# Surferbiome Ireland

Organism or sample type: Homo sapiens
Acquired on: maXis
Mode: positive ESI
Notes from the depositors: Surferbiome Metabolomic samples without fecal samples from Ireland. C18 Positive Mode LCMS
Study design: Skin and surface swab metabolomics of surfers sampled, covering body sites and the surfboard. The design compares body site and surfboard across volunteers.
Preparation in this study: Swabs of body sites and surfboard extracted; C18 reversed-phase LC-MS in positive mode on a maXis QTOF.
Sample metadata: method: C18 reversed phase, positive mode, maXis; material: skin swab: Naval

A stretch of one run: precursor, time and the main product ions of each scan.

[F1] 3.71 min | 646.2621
121.150:11 149.058:58 150.065:11 221.127:14 225.011:10 233.081:11 286.959:11 293.192:10 315.125:40 331.152:10 332.156:15 335.052:11 337.049:11 337.104:100 337.761:9 338.104:10 340.121:13 397.239:11 482.928:10 530.315:10 544.967:12 608.997:10

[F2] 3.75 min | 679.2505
111.080:3 177.970:3 233.088:2 258.194:2 261.106:3 269.158:2 291.849:2 302.821:2 333.227:3 337.106:61 337.152:2 337.351:2 338.110:10 338.156:2 339.114:3 341.122:2 365.136:100 366.139:36 366.204:2 367.142:6 367.181:2

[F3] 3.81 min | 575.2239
160.990:5 162.047:5 179.173:5 213.041:8 233.080:14 239.120:6 261.112:25 262.119:6 268.057:5 269.002:8 285.053:6 288.835:6 321.104:6 337.104:35 338.106:19 340.141:5 365.136:100 366.135:19 367.155:5 391.031:5 407.049:6 480.973:6

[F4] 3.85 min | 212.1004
95.084:6 101.138:7 105.032:60 106.037:12 118.022:8 123.043:8 129.890:5 134.968:5 140.068:5 148.157:5 149.060:100 150.062:20 151.068:8 151.160:3 153.087:6 171.097:6 181.038:6 187.144:8 193.047:4 194.081:3 195.133:8 212.104:5

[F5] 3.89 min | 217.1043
97.063:39 103.033:46 103.106:11 105.035:50 123.076:34 135.021:34 159.966:28 171.141:28 176.120:21 176.982:31 179.005:45 181.085:36 183.143:46 189.022:26 195.051:100 197.005:20 200.103:67 201.111:57 217.107:94

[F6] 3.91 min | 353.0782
87.048:10 111.053:47 151.094:27 166.993:46 181.054:42 251.164:45 255.026:36 257.017:39 261.022:19 271.305:14 287.138:4 293.172:45 306.095:20 316.076:27 319.155:41 325.206:33 351.164:41 351.209:58 353.080:100

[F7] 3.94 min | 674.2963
97.065:26 105.034:32 131.087:23 149.059:19 163.075:100 164.080:29 203.141:25 215.069:20 225.160:24 293.111:24 315.119:48 333.064:21 337.111:61 338.112:20 343.151:19 365.136:92 365.188:32 448.988:20 522.185:19 539.016:28 637.370:21 654.125:32

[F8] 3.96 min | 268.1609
86.105:98 95.084:67 105.035:82 109.138:9 125.129:86 126.063:89 151.072:73 155.111:89 186.123:91 191.064:70 198.966:53 209.119:97 213.128:61 226.077:15 233.137:35 239.096:88 246.102:50 249.146:79 249.193:100 251.123:86 265.091:83 268.165:89

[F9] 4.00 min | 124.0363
81.032:63 97.106:54 105.849:6 106.989:51 124.035:100

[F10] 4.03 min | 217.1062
87.043:21 105.033:100 153.129:23 160.986:16 165.090:8 171.098:20 179.002:30 181.089:26 181.118:28 184.035:10 184.097:25 195.047:22 204.051:32 213.013:35 215.022:31

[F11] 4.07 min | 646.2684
116.005:14 127.008:11 141.001:10 149.060:84 164.080:9 171.120:12 233.079:13 301.221:12 315.121:32 316.129:23 329.017:9 333.202:10 335.182:9 337.105:100 345.169:12 354.183:14 365.140:10 398.757:13 408.063:12 416.061:9 483.263:9 612.326:9

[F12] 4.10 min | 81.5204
79.521:100

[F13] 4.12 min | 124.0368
105.033:100

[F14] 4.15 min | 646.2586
93.071:15 95.977:17 149.059:79 191.143:14 233.088:13 302.195:13 313.034:15 315.124:67 316.126:13 327.846:14 332.150:19 333.199:13 337.104:100 337.260:13 339.095:15 353.061:17 366.132:16 399.103:14 408.064:14 423.232:14 507.077:17 625.043:14

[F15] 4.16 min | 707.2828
99.047:21 131.089:21 164.082:18 243.093:17 279.865:15 313.209:21 333.107:14 337.103:24 345.006:18 351.211:17 365.135:100 365.221:18 366.137:29 372.022:17 430.740:19 431.364:14 462.409:14 465.046:17 469.282:17 542.287:19 630.342:17 683.751:20

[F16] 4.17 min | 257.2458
84.088:43 95.082:40 105.032:30 106.107:34 112.991:33 117.095:46 159.140:41 163.074:84 172.115:47 172.141:43 173.157:38 177.164:39 179.106:35 188.034:36 193.154:36 201.077:45 223.198:34 239.134:33 240.129:39 241.177:37 248.086:32 257.248:100

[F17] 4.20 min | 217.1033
90.975:29 105.034:100 106.041:38 107.086:38 123.116:34 125.096:35 149.075:46 158.088:34 160.996:34 177.050:32 183.102:31 197.014:29 198.000:26 198.958:26 200.072:33 200.165:40 204.056:46 217.100:35

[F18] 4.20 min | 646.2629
149.060:70 150.062:11 151.079:14 176.134:13 205.081:14 226.118:11 237.001:11 262.105:11 315.126:15 323.173:14 331.148:11 332.155:34 333.038:12 333.160:13 334.204:14 335.180:12 337.105:100 365.129:12 448.962:15 472.911:11 542.079:14 546.898:14

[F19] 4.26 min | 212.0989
89.074:12 105.033:39 106.037:10 106.963:4 107.067:7 109.064:7 122.073:7 133.099:5 149.059:100 150.062:17 151.978:5 152.152:7 152.198:4 167.034:9 170.028:3 171.095:8 175.035:9 183.151:6 188.981:4 193.121:6 195.115:9 195.138:6

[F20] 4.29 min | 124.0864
79.065:15 93.027:21 100.031:19 124.089:100

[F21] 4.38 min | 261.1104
127.073:16 143.994:11 144.058:3 146.040:22 149.090:10 169.086:8 171.087:10 173.134:16 181.016:15 190.125:12 195.135:12 200.098:2 204.026:9 215.121:17 232.931:2 261.113:100

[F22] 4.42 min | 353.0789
99.043:74 105.038:63 116.054:65 124.013:6 163.081:77 199.149:12 223.032:53 233.000:61 239.939:6 249.102:38 273.076:28 279.157:52 288.078:33 293.175:38 297.209:44 309.002:15 313.063:38 313.108:53 327.177:24 328.938:31 351.115:37 351.210:100

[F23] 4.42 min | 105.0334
77.038:42 77.239:3 94.300:28 105.031:100

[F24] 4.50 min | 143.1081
84.960:63 116.003:50 125.020:61 125.098:100 141.084:48 143.107:74

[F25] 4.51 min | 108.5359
87.004:100 90.945:66

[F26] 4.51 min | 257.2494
97.097:31 101.062:34 104.917:44 112.034:34 128.153:40 133.102:47 163.076:93 164.085:53 165.090:27 172.175:39 188.173:44 197.106:39 209.793:4 215.028:28 223.130:33 225.070:30 233.012:33 233.188:4 233.234:19 239.129:63 240.142:29 257.249:100

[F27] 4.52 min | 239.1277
81.068:56 89.063:52 101.036:58 105.032:47 110.108:47 117.095:55 123.043:55 163.076:100 163.114:41 164.083:35 167.145:9 179.066:23 180.111:34 193.119:41 195.099:40 203.138:47 223.172:34 237.225:34

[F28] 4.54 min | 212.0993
86.077:3 89.063:4 95.053:3 99.041:3 105.032:37 106.037:14 111.076:6 123.043:6 129.051:3 148.823:3 149.060:100 150.063:13 150.967:4 154.085:3 155.976:5 171.100:3 193.050:6 193.097:5 193.121:4 194.971:3 195.118:5

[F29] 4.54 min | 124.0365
82.938:30 101.074:7 103.036:77 106.086:7 122.013:61 124.040:100

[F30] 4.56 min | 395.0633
105.073:17 133.085:31 180.992:22 183.098:11 195.121:35 214.096:17 235.129:15 237.111:16 267.052:25 295.060:20 331.177:15 333.296:22 334.153:12 337.105:100 339.051:20 357.043:11 358.220:18 360.160:28 377.319:20 377.413:14 378.333:22 393.208:23

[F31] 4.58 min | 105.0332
76.038:36 81.102:24 105.037:100

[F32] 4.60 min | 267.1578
115.114:27 121.106:36 167.142:44 191.102:27 193.080:39 209.079:38 209.115:34 211.093:32 213.137:54 219.060:30 227.094:24 245.115:24 250.151:36 265.139:44 265.204:42 267.155:100

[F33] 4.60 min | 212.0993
97.992:7 99.043:9 99.083:11 105.034:38 106.042:7 111.954:9 133.086:7 135.081:6 139.077:10 147.080:9 147.118:6 149.003:6 149.060:100 150.064:20 151.114:8 151.155:7 151.983:9 159.120:10 189.036:6 195.096:6 208.080:8 209.125:10

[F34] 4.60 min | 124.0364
77.104:64 82.026:59 97.071:86 105.073:100 124.039:53

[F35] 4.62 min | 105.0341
95.049:26 105.032:100

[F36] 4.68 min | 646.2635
80.946:13 105.037:13 149.059:65 174.972:13 261.109:11 265.923:11 303.160:11 305.146:12 307.156:14 315.119:24 318.133:14 325.374:19 332.152:17 333.196:12 335.179:37 337.105:100 338.102:11 350.091:13 362.840:11 433.236:13 437.109:13 609.300:11

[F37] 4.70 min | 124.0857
79.051:45 88.931:35 93.019:35 107.002:26 124.088:100

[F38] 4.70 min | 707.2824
105.071:13 160.991:21 163.073:11 253.033:10 284.989:11 289.196:10 337.106:29 337.187:11 365.137:100 365.209:12 366.142:25 371.191:12 381.103:10 393.137:13 404.726:11 409.169:13 410.062:10 414.996:10 420.228:13 498.005:12 560.920:11 622.031:10

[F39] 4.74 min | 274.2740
99.079:18 128.884:11 137.094:15 152.073:11 155.076:13 179.034:13 183.103:14 191.140:4 194.134:12 208.826:21 212.896:12 219.134:18 223.139:13 229.967:16 235.095:9 238.233:10 256.131:17 259.995:21 274.274:100

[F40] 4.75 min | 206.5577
82.026:29 101.024:48 105.033:100 128.868:4 147.075:38 149.061:38 150.062:12 160.983:30 166.100:22 178.222:4 188.083:32 197.011:40

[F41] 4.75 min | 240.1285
81.071:25 85.102:32 89.057:39 105.036:26 105.141:16 109.101:25 137.094:34 141.051:42 147.085:22 155.108:10 163.074:100 163.109:37 184.089:22 189.090:34 195.049:34 215.025:37 221.160:26 223.154:37 223.207:47 224.159:32

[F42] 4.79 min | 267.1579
113.029:21 120.922:3 147.010:28 163.073:7 163.106:7 167.109:9 189.126:34 190.169:20 193.149:24 197.011:9 206.923:17 207.135:13 208.026:25 209.116:22 215.205:28 225.035:23 231.110:35 236.885:3 237.071:30 250.145:22 267.155:100

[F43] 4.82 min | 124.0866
85.994:7 87.957:35 97.065:29 106.037:7 107.061:21 124.085:100

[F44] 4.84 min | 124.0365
123.059:13 123.086:11 123.116:17 123.971:13 124.039:13 124.085:100

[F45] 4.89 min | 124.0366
123.029:18 123.053:18 123.078:20 123.120:20 124.037:22 124.085:100

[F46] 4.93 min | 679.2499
243.102:5 262.237:2 277.168:2 327.037:2 329.017:3 330.721:2 337.105:66 337.155:6 338.109:17 339.096:2 342.979:3 363.249:2 365.025:2 365.136:100 365.220:3 366.137:22 367.114:3 367.143:8 367.173:3 375.215:2 533.748:2 661.107:2

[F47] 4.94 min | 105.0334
83.061:16 84.976:44 105.033:100

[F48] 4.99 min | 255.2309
84.088:55 126.100:46 135.117:53 137.075:46 139.110:38 149.165:62 153.124:47 154.129:38 163.075:96 167.075:46 182.098:38 195.013:52 195.096:43 195.171:46 199.165:46 202.122:48 219.206:100 221.124:44 231.089:54 237.211:38 238.116:62 239.133:48

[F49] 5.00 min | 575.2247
109.066:10 126.999:10 195.082:10 227.165:12 233.081:16 246.046:10 261.106:38 261.153:10 262.128:10 263.094:11 305.382:10 317.049:10 326.045:11 335.229:11 337.103:100 338.107:21 365.137:97 366.140:20 366.207:11 477.109:15 549.388:10 572.427:11

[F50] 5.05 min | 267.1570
93.084:10 137.094:22 147.087:25 174.127:25 181.086:23 183.105:16 197.106:22 207.135:22 209.142:8 211.125:12 212.989:26 221.139:14 249.114:18 249.149:12 250.148:22 251.139:22 251.237:19 257.227:12 265.262:20 267.154:100

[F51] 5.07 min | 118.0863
117.095:9 118.024:6 118.052:11 118.086:100

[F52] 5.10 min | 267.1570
109.064:42 117.086:35 121.097:38 143.088:40 151.099:38 156.112:32 173.998:16 206.069:24 223.136:37 231.137:23 231.210:31 245.099:20 249.146:33 250.144:23 267.155:100

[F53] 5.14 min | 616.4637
99.077:51 117.093:53 149.061:57 157.095:61 165.164:47 171.974:68 182.063:59 245.142:57 263.081:44 299.155:53 319.030:47 324.031:39 336.899:41 337.105:100 337.143:38 365.142:51 465.346:39 503.066:44 541.376:38 557.122:59 599.440:51 613.380:51

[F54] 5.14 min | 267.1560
99.115:34 101.060:34 153.095:33 185.099:38 191.110:27 205.163:27 207.057:32 209.108:33 225.969:29 229.051:34 250.135:27 252.135:29 267.158:100

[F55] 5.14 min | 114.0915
113.022:34 113.058:43 113.964:26 114.091:100

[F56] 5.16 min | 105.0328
81.979:19 84.956:22 105.033:100

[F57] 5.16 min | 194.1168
117.933:35 133.083:40 137.092:42 149.093:10 159.010:43 160.996:58 174.017:42 175.036:44 176.034:25 177.088:42 194.117:100

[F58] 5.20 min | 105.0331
91.794:4 105.035:100

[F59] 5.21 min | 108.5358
75.735:4 93.123:13 97.030:48 97.512:38 98.511:100

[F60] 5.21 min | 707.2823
164.006:8 180.177:7 204.062:8 281.340:7 337.103:17 338.111:10 345.040:10 365.137:100 366.138:35 386.113:7 390.202:7 391.224:8 395.059:10 397.072:10 412.368:9 432.066:9 440.265:7 485.018:10 494.980:8 524.048:7 546.276:8 600.287:8
